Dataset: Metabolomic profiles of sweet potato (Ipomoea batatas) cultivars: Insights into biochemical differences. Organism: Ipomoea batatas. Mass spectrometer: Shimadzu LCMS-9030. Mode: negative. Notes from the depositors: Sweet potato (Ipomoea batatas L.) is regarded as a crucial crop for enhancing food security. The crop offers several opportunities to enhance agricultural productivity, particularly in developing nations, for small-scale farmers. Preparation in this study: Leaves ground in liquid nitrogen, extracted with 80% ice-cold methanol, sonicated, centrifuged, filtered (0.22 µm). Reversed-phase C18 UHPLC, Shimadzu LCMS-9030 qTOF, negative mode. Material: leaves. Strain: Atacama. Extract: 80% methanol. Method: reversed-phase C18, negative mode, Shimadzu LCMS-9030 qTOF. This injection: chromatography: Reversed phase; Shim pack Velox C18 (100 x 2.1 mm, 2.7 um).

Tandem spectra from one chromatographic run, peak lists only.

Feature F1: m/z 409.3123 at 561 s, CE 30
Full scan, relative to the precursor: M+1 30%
(409.312 100.0);(335.236 6.0)

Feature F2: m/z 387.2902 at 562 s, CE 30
(387.291 100.0);(145.030 73.1)

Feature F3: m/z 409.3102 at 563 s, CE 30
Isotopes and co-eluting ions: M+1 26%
(409.311 100.0)

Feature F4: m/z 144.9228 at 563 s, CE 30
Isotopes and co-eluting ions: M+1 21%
(100.932 100.0)

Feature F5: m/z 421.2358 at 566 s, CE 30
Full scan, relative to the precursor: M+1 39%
(185.021 100.0)

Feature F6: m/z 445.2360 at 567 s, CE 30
(277.217 100.0)

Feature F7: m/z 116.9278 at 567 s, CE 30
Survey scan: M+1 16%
(100.925 100.0)

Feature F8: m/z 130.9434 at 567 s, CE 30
(100.933 100.0)

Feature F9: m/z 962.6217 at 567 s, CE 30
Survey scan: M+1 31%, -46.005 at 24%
(397.137 100.0);(916.605 68.2);(379.122 59.7)

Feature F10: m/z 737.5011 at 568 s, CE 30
(737.503 100.0);(279.231 99.2);(277.217 93.1);(280.235 46.9);(278.227 41.5);(482.362 22.3)

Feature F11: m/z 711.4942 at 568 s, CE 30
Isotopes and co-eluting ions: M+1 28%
(277.217 100.0);(283.263 50.0);(280.237 22.6);(279.235 21.7);(711.486 19.3);(281.240 15.3);(127.835 5.0)

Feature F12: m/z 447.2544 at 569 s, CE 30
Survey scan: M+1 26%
(279.234 100.0)

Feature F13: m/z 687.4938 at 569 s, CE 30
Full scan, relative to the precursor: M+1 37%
(281.247 100.0);(280.237 49.8);(255.234 43.1);(273.119 26.3);(279.234 20.7);(256.233 15.5);(281.047 13.9);(687.502 10.3)

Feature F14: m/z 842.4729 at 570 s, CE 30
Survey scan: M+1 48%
(130.944 100.0);(100.933 34.2)

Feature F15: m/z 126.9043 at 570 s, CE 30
(126.905 100.0)

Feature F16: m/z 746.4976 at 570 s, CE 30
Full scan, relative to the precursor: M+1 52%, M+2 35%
(710.521 100.0);(307.856 13.0);(660.868 12.3)

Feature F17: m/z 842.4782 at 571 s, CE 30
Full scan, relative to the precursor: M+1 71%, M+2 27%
(130.944 100.0);(100.932 52.6);(327.910 13.1)

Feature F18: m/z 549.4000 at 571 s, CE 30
(517.358 100.0)

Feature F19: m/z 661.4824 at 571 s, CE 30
(255.233 100.0)

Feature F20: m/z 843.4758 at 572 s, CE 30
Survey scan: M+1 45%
(130.944 100.0);(100.933 52.7)

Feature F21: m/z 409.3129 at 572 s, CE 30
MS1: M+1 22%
(409.311 100.0)

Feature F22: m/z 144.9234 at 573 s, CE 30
(100.932 100.0)

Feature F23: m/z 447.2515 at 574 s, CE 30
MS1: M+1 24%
(279.233 100.0)

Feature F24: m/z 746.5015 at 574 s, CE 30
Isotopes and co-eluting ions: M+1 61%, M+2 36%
(710.522 100.0);(548.471 31.1)

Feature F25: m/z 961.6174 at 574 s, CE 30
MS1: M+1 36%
(397.135 100.0)

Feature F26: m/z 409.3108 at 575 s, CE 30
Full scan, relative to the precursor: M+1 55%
(409.311 100.0);(335.238 10.1)

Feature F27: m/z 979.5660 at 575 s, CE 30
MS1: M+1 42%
(379.125 100.0);(397.135 86.8)

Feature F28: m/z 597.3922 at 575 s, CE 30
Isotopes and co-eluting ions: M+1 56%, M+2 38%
(541.949 100.0)

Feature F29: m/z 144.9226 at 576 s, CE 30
(100.934 100.0)

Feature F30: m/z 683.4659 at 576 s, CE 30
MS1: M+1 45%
(277.217 100.0)

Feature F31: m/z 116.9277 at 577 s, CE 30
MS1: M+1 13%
(100.925 100.0)

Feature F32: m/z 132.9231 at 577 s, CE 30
(100.932 100.0)

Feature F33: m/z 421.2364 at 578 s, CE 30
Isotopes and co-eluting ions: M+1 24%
(185.020 100.0)

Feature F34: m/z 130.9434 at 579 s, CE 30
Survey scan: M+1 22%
(100.934 100.0)

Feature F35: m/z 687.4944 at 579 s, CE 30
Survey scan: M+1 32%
(281.248 100.0);(255.232 41.1);(280.236 21.0);(279.227 13.4);(279.236 8.9)

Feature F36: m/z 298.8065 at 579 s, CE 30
(126.904 100.0)

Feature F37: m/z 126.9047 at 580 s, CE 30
(126.904 100.0)

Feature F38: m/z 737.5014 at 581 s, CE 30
(279.234 100.0);(737.498 92.7)

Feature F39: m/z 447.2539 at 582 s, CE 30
(279.235 100.0)

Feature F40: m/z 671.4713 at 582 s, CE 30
(255.233 100.0);(279.232 55.3);(152.996 41.7)
